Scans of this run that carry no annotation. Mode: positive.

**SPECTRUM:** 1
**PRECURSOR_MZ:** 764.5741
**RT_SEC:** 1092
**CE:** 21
m/z	Rel. Int.
102.1277	1000
764.5742	330
$$$$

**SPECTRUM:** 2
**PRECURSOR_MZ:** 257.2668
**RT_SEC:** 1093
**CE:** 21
m/z	Rel. Int.
60.9157	10
60.9867	10
143.9887	10
181.1141	11
195.0126	34
196.0055	14
257.2668	1000
$$$$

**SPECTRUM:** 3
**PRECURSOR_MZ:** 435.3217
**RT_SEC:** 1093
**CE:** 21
m/z	Rel. Int.
72.9716	428
89.9316	337
114.8674	375
194.0324	407
364.3026	346
389.4788	398
435.3239	1000
$$$$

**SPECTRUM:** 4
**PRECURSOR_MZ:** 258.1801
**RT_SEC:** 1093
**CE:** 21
m/z	Rel. Int.
77.8713	29
152.8374	31
196.0043	61
258.1790	1000
$$$$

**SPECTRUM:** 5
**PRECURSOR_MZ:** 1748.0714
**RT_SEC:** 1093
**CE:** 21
m/z	Rel. Int.
251.9030	878
397.8055	811
416.4180	875
424.6516	852
601.2643	799
1501.8121	1000
$$$$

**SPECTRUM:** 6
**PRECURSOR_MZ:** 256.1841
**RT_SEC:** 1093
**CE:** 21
m/z	Rel. Int.
125.1075	9
174.1061	5
194.0092	41
256.1841	1000
$$$$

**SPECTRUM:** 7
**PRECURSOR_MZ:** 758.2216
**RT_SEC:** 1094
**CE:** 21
m/z	Rel. Int.
149.0446	80
221.0842	77
225.0428	56
239.0951	56
281.0511	131
299.0617	200
341.0175	54
344.9766	59
355.0693	126
359.0275	157
415.0361	112
429.0891	110
503.1078	142
758.2211	1000
$$$$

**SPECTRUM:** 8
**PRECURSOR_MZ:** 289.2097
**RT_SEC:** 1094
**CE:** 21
m/z	Rel. Int.
63.0376	95
63.9531	96
88.1120	1000
$$$$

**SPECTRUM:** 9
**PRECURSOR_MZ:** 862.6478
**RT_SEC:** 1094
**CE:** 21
m/z	Rel. Int.
149.0378	192
200.2007	1000
218.2685	165
243.8810	187
304.1830	161
471.7966	161
567.9969	195
616.7008	184
862.6498	319
$$$$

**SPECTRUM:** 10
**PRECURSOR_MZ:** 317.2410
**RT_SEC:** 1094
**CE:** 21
m/z	Rel. Int.
76.0847	90
102.1276	1000
256.0908	80
$$$$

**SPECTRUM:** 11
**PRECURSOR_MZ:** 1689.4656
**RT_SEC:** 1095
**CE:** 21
m/z	Rel. Int.
220.9403	970
304.0081	852
333.4527	929
346.1652	932
371.6136	993
646.6130	945
756.3416	905
1317.4995	1000
$$$$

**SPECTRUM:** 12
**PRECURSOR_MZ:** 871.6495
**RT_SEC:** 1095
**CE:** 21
m/z	Rel. Int.
109.1090	112
209.2013	1000
251.1579	122
605.5515	126
871.6428	197
$$$$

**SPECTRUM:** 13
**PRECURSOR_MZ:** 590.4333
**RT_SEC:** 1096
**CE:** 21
m/z	Rel. Int.
75.1215	184
81.4603	151
95.5223	183
102.1278	1000
183.3139	188
189.4200	162
195.3750	193
207.5292	166
220.2691	151
590.4250	223
$$$$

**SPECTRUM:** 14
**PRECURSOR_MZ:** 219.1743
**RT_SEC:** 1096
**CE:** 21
m/z	Rel. Int.
87.9610	23
116.9515	22
132.9482	26
133.8424	23
206.1329	24
219.1743	1000
$$$$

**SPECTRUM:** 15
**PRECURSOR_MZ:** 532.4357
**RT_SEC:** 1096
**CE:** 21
m/z	Rel. Int.
110.0076	195
142.1226	1000
190.8251	214
243.1679	231
417.7761	230
496.0150	211
$$$$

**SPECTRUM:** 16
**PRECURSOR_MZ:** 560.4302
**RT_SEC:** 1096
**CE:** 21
m/z	Rel. Int.
91.0593	338
143.9640	376
165.8121	378
170.1537	1000
310.6775	399
316.1971	402
338.9998	482
392.0884	391
$$$$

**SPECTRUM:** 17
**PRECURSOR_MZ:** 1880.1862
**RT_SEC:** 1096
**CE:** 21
m/z	Rel. Int.
161.0918	873
167.1613	810
240.6530	920
289.0118	823
295.5857	826
307.6415	952
309.7351	851
346.5472	919
356.9513	1000
395.0516	830
849.1639	976
899.9379	851
904.0042	916
1600.2197	924
$$$$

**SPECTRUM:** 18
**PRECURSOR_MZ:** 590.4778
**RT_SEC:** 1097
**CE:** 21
m/z	Rel. Int.
102.1277	1000
105.9099	125
121.9990	158
131.9348	127
144.9468	129
180.9546	121
303.0520	115
407.0407	111
447.4579	116
448.3246	141
454.8630	116
$$$$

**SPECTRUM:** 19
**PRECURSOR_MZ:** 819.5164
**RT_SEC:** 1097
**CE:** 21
m/z	Rel. Int.
156.1744	1000
236.0304	525
374.7272	677
381.1733	553
477.4021	563
555.0975	583
770.9246	613
773.7368	618
$$$$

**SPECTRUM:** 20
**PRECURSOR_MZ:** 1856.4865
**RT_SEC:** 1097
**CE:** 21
m/z	Rel. Int.
154.2391	936
167.8092	759
242.3792	829
581.7416	836
601.4844	798
612.2578	843
1169.9857	994
1827.8961	1000
$$$$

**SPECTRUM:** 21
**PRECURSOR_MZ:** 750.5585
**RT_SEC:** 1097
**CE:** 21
m/z	Rel. Int.
88.1121	1000
750.5584	617
$$$$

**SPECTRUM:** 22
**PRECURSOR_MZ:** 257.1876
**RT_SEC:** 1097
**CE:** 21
m/z	Rel. Int.
52.0395	9
82.9280	8
88.0755	8
94.0689	9
130.8451	10
163.9418	9
195.0129	31
196.0058	14
232.1413	9
257.1875	1000
$$$$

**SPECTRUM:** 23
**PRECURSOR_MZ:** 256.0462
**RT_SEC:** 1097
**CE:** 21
m/z	Rel. Int.
125.1075	95
194.0094	607
256.0460	1000
$$$$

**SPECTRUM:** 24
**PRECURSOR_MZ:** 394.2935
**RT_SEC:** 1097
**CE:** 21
m/z	Rel. Int.
60.9630	376
65.9233	377
92.9639	368
103.8613	406
169.0386	414
209.1173	1000
289.0782	433
$$$$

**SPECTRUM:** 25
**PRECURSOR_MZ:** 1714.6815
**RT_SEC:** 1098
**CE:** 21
m/z	Rel. Int.
150.9399	932
194.5980	846
375.3285	902
500.6901	812
640.2816	953
673.5145	955
848.4295	938
1164.1447	1000
1167.8342	1000
1173.4879	886
$$$$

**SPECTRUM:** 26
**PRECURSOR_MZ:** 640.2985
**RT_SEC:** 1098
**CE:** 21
m/z	Rel. Int.
102.1277	1000
103.1311	233
145.9086	166
419.8273	145
433.3241	164
460.9025	158
538.5375	183
$$$$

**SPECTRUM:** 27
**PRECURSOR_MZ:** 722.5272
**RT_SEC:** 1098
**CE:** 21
m/z	Rel. Int.
115.8773	24
242.1486	21
480.4474	21
495.2667	76
551.3288	181
607.3907	281
663.4541	331
664.4584	28
722.5270	1000
$$$$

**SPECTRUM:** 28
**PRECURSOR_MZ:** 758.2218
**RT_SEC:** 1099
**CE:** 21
m/z	Rel. Int.
140.8190	322
149.0447	485
163.8669	316
184.0730	480
281.0517	727
283.0508	396
298.0498	349
299.0620	1000
301.0596	512
487.3232	328
$$$$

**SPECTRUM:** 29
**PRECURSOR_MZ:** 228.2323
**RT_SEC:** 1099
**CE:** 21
m/z	Rel. Int.
168.1749	177
228.2322	1000
$$$$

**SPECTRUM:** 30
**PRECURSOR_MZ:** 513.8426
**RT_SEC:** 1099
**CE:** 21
m/z	Rel. Int.
74.8755	979
94.9503	771
208.7876	786
319.3098	814
350.0975	942
442.1360	727
470.2149	750
485.0746	1000
$$$$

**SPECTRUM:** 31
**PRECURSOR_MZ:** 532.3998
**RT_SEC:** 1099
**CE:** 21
m/z	Rel. Int.
63.8910	239
64.9773	228
69.9327	199
103.8847	212
132.1109	182
142.1226	1000
186.1494	192
503.5361	213
$$$$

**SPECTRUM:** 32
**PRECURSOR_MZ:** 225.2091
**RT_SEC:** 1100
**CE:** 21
m/z	Rel. Int.
88.1120	234
100.1120	837
102.1276	1000
$$$$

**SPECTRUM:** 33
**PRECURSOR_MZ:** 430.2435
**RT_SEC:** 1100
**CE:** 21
m/z	Rel. Int.
54.0683	96
60.0808	223
64.9776	135
94.9302	94
102.0036	95
114.0057	106
158.9640	985
204.9242	107
254.9717	148
430.2426	1000
$$$$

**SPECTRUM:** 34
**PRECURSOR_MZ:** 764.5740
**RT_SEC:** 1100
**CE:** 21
m/z	Rel. Int.
102.1277	1000
103.1310	472
245.2597	131
389.3665	140
467.5508	141
578.8548	156
$$$$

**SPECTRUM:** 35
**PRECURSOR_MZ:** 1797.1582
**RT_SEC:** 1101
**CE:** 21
m/z	Rel. Int.
213.6343	845
234.5445	854
510.6454	941
532.5624	935
628.3251	842
674.8392	1000
724.5367	913
996.9230	951
1000.9260	896
1116.3889	872
1453.4014	960
$$$$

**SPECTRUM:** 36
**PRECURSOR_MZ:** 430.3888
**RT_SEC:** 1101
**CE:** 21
m/z	Rel. Int.
60.0808	176
64.9775	98
77.9807	83
114.0683	84
158.9640	1000
169.9798	83
269.9088	84
430.3896	152
$$$$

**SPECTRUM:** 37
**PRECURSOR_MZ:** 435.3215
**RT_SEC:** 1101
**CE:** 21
m/z	Rel. Int.
64.9774	435
184.7982	316
201.7766	311
321.1909	281
358.1905	287
435.3261	1000
$$$$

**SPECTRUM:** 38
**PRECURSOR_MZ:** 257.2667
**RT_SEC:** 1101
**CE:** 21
m/z	Rel. Int.
72.9490	8
79.9171	9
112.8876	8
129.1611	9
169.9368	9
195.0127	28
257.2670	1000
$$$$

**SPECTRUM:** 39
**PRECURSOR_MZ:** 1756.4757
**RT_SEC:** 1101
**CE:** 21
m/z	Rel. Int.
160.4516	807
167.1251	710
234.0145	686
379.7726	803
388.3034	785
444.0365	822
564.4672	1000
670.5986	841
1300.4258	867
$$$$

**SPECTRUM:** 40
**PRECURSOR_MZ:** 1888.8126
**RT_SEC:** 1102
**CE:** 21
m/z	Rel. Int.
190.2692	802
251.5826	806
268.6066	768
491.6190	821
557.1752	786
674.8461	872
693.5861	819
802.7292	885
889.7605	1000
1394.6038	887
1431.7629	885
$$$$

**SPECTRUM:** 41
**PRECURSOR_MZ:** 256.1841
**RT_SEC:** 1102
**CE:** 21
m/z	Rel. Int.
125.1071	5
157.0792	5
194.0093	38
256.1840	1000
$$$$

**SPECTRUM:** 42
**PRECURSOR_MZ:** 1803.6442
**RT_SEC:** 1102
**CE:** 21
m/z	Rel. Int.
186.6780	812
273.9716	930
373.1904	1000
453.0054	884
562.7015	909
1460.1505	948
$$$$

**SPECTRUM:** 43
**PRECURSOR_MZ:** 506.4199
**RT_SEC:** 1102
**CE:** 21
m/z	Rel. Int.
97.1186	808
112.8941	808
116.1071	1000
188.9297	729
$$$$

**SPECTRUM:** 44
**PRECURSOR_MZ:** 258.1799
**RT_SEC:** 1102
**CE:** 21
m/z	Rel. Int.
51.0520	38
69.9248	30
105.0197	34
196.0055	88
198.1852	35
249.8380	33
258.1791	1000
$$$$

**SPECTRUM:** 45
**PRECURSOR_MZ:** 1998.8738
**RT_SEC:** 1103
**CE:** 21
m/z	Rel. Int.
152.7861	781
190.8060	840
270.9586	854
528.7195	1000
533.1337	853
619.2072	738
728.6140	855
761.9615	833
1270.7047	813
1726.3563	907
$$$$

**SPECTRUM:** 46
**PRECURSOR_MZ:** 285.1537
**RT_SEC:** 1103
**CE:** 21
m/z	Rel. Int.
116.9661	413
118.0874	122
159.0130	632
201.0603	601
243.1073	980
285.1535	1000
$$$$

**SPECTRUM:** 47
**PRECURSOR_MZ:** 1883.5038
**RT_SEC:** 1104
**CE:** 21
m/z	Rel. Int.
316.0816	885
324.7172	770
597.7533	1000
1531.6506	937
1645.8586	924
1748.3822	980
$$$$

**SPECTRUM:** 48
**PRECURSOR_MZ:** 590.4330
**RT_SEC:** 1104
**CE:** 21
m/z	Rel. Int.
80.0080	137
102.1276	1000
148.8959	149
590.4302	393
$$$$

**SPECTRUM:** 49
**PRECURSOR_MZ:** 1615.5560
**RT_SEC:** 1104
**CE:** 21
m/z	Rel. Int.
207.6444	927
330.1589	878
348.8930	880
382.8200	1000
812.1451	972
930.2990	925
1013.7073	911
$$$$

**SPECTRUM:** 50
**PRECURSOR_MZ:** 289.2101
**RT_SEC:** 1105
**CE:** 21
m/z	Rel. Int.
88.1121	1000
135.8360	99
138.8823	80
187.8214	88
194.1133	93
$$$$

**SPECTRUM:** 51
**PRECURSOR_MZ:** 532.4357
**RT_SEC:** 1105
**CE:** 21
m/z	Rel. Int.
132.1138	216
142.1227	1000
158.9530	226
202.0656	349
257.7098	239
285.0563	228
397.8363	241
453.2770	263
$$$$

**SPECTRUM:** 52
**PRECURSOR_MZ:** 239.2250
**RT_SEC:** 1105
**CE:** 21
m/z	Rel. Int.
60.0242	66
73.0358	78
102.1276	1000
187.8876	63
210.0005	64
$$$$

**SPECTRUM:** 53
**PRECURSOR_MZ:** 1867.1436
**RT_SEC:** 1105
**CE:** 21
m/z	Rel. Int.
169.1897	826
237.8972	999
321.9395	844
376.0258	858
531.8210	872
618.0371	941
687.3695	830
914.4560	849
919.1855	903
1039.9146	906
1067.1329	788
1758.5265	1000
$$$$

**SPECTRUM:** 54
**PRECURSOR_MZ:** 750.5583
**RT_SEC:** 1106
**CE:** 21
m/z	Rel. Int.
88.1121	1000
750.5583	607
$$$$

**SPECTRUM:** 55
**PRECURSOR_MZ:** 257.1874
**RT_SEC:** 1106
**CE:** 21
m/z	Rel. Int.
82.9479	9
88.0759	9
187.9743	8
195.0126	29
257.1874	1000
$$$$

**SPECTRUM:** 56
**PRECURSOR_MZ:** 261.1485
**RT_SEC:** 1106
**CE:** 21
m/z	Rel. Int.
199.1063	1000
$$$$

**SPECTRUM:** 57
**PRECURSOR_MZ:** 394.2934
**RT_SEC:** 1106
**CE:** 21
m/z	Rel. Int.
102.9602	347
117.9626	349
149.0235	607
150.0268	579
209.1177	1000
241.0032	326
252.1869	335
384.3367	296
394.2947	493
$$$$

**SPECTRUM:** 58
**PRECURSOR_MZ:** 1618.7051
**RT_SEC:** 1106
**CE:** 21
m/z	Rel. Int.
162.4740	798
183.8563	746
208.6521	657
237.2895	624
372.6580	724
375.1317	734
383.6187	601
414.5508	789
655.2676	705
1587.1071	1000
$$$$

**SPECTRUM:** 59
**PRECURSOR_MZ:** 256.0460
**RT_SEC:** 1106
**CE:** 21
m/z	Rel. Int.
125.1073	84
194.0093	549
256.0461	1000
$$$$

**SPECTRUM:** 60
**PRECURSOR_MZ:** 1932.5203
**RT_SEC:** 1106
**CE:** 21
m/z	Rel. Int.
235.3348	1000
1137.8812	983
$$$$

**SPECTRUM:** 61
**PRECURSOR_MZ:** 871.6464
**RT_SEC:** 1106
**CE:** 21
m/z	Rel. Int.
122.9971	125
209.2013	1000
285.2241	126
308.1607	140
669.0447	156
750.3167	137
778.0347	149
$$$$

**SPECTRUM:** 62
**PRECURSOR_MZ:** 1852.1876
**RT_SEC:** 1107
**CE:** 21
m/z	Rel. Int.
154.4264	705
167.3120	720
184.6956	805
188.1367	707
202.6320	786
357.1746	783
359.7912	858
392.8776	875
673.7295	835
702.1629	854
1333.9380	1000
1791.4819	937
$$$$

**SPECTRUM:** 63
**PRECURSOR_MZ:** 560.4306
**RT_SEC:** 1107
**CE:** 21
m/z	Rel. Int.
64.9774	598
114.9490	444
155.1965	484
158.9641	668
170.1542	1000
369.1476	456
$$$$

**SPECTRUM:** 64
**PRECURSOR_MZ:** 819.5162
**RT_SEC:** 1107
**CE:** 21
m/z	Rel. Int.
88.0102	535
140.8403	430
156.1748	1000
390.2852	511
483.0175	498
496.9433	494
642.8544	466
$$$$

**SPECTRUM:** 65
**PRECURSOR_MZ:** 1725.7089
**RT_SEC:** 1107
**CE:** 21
m/z	Rel. Int.
151.6158	792
170.7957	867
176.5413	842
298.1062	859
352.9848	1000
364.9339	898
379.0802	913
386.5769	815
461.1223	793
470.4006	986
694.5004	991
812.1873	933
1223.6051	978
$$$$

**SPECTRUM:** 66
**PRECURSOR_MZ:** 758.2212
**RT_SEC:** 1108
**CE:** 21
m/z	Rel. Int.
149.0448	70
167.0556	48
221.0845	94
225.0430	70
239.0941	65
281.0503	189
299.0616	343
341.0184	95
355.0699	170
359.0294	128
415.0371	201
429.0885	107
503.1080	84
758.2207	1000
$$$$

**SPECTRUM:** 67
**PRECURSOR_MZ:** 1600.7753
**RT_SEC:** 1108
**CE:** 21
m/z	Rel. Int.
185.2305	735
196.2113	763
200.3503	732
335.0708	883
514.4993	939
584.2491	794
741.4928	913
749.3062	845
1076.7495	875
1097.0374	1000
1590.3164	834
$$$$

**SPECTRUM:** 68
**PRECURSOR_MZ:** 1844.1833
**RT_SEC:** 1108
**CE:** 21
m/z	Rel. Int.
228.8737	892
234.3288	897
870.4688	1000
1305.0547	930
1467.3431	989
$$$$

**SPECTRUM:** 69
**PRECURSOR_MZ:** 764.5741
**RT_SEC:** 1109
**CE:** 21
m/z	Rel. Int.
102.1276	1000
764.5740	353
$$$$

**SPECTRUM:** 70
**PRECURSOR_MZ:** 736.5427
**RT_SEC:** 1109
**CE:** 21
m/z	Rel. Int.
85.0947	25
102.1281	26
168.0667	26
201.8978	24
495.2653	70
529.2536	30
551.3284	79
607.3909	126
626.9255	28
663.4514	99
736.5421	1000
$$$$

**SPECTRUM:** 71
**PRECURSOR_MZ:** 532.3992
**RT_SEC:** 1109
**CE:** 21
m/z	Rel. Int.
142.1225	1000
142.1290	253
223.8446	215
304.2169	249
449.3618	249
$$$$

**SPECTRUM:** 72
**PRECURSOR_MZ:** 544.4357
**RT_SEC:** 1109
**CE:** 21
m/z	Rel. Int.
95.9118	890
193.1056	855
274.1962	983
294.7751	915
450.4206	1000
$$$$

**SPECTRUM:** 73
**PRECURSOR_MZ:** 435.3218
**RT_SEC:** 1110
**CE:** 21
m/z	Rel. Int.
289.1752	271
303.3722	266
405.8890	261
435.3249	1000
$$$$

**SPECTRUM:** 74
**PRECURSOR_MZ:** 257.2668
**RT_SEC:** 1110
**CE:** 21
m/z	Rel. Int.
53.9688	9
195.0126	30
196.0056	17
257.2668	1000
$$$$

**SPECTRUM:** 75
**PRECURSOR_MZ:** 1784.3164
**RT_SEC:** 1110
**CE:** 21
m/z	Rel. Int.
163.9350	504
165.9827	530
171.4750	585
194.9357	487
202.0654	1000
260.2676	598
268.8839	590
287.7838	577
403.9616	578
521.5029	541
819.8160	592
1192.0529	552
$$$$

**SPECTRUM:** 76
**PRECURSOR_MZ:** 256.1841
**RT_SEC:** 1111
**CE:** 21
m/z	Rel. Int.
88.0758	5
125.1072	10
194.0094	39
256.1840	1000
$$$$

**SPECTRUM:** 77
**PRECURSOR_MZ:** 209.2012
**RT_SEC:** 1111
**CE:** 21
m/z	Rel. Int.
149.0233	40
209.2011	1000
$$$$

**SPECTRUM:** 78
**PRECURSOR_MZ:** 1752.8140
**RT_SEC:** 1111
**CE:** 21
m/z	Rel. Int.
181.0629	861
184.7566	870
228.6291	1000
268.4885	873
935.2589	963
1181.8605	900
$$$$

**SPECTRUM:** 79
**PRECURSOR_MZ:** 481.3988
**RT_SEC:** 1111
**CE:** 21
m/z	Rel. Int.
65.9108	94
220.0611	85
318.1480	89
318.7917	157
363.7897	1000
381.8005	281
422.8396	495
$$$$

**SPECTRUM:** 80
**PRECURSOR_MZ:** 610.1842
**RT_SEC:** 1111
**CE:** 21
m/z	Rel. Int.
112.8990	91
134.8886	95
137.8456	92
166.8486	86
253.1347	93
341.2232	90
355.0695	854
411.4814	119
415.0340	111
436.7655	94
493.2429	116
537.5346	179
610.1838	1000
$$$$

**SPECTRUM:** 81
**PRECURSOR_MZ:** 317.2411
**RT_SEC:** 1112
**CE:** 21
m/z	Rel. Int.
102.1276	1000
120.0095	82
218.9250	78
221.8275	71
$$$$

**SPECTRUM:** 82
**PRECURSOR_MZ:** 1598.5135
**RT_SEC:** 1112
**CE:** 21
m/z	Rel. Int.
171.4458	722
230.0886	667
244.0209	683
295.8693	885
361.5043	798
1330.5684	1000
$$$$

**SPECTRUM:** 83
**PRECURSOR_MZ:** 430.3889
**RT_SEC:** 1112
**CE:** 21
m/z	Rel. Int.
60.0808	281
64.9775	115
70.9441	65
98.9842	91
148.9721	72
158.9641	1000
222.0637	65
290.8702	68
430.3906	90
$$$$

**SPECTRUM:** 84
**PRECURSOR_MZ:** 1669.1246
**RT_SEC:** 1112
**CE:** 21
m/z	Rel. Int.
152.2588	777
163.8545	798
164.2146	834
256.4287	906
436.6672	745
516.6965	749
567.6906	877
631.9051	756
663.2250	842
1091.9166	863
1188.5947	783
1505.7432	1000
$$$$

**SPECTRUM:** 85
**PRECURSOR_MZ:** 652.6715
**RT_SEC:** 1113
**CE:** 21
m/z	Rel. Int.
88.1121	1000
103.9484	64
104.9208	62
202.0960	83
396.1320	61
404.0983	63
488.7538	64
515.6614	66
551.5950	63
565.5662	109
570.2324	67
593.5945	68
605.8290	64
652.6721	289
$$$$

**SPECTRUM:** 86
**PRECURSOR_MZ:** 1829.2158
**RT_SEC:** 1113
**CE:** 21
m/z	Rel. Int.
159.9539	739
165.3640	921
243.7334	694
263.5733	808
272.5831	740
305.8740	791
748.7375	1000
$$$$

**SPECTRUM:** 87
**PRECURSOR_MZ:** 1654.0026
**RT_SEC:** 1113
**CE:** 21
m/z	Rel. Int.
159.8561	934
174.8351	750
302.0248	783
322.9303	881
339.6749	862
350.3216	925
371.5585	837
385.8307	793
627.5726	793
684.5116	845
891.5005	882
1278.2738	1000
1338.8795	918
1386.6329	908
$$$$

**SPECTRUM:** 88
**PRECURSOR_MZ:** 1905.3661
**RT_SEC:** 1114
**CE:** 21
m/z	Rel. Int.
160.8959	806
192.0070	822
202.0660	770
204.9650	750
220.7055	850
519.9131	796
677.9019	849
692.1656	817
873.1408	1000
997.5283	842
1775.2959	925
$$$$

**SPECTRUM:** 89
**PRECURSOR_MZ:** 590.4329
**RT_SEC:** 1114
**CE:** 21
m/z	Rel. Int.
81.0042	154
94.0657	186
95.9825	189
102.1278	1000
130.0414	165
590.4299	249
$$$$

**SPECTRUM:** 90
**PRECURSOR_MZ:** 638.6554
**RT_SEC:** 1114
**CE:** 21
m/z	Rel. Int.
102.1278	1000
103.1311	193
187.0645	156
279.9881	147
538.5433	186
566.5704	213
588.5643	154
624.7312	150
$$$$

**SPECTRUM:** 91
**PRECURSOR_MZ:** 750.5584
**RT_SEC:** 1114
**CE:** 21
m/z	Rel. Int.
88.1120	1000
750.5579	559
$$$$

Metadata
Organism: Homo sapiens; human cytomegalovirus
Acquired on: Thermo Orbitrap Exploris 240
Dose: 100 ug/mL
Time: 72 hours post infection
Method: positive mode, reversed phase C18
Material: cultured primary fibroblast cells
Treatment: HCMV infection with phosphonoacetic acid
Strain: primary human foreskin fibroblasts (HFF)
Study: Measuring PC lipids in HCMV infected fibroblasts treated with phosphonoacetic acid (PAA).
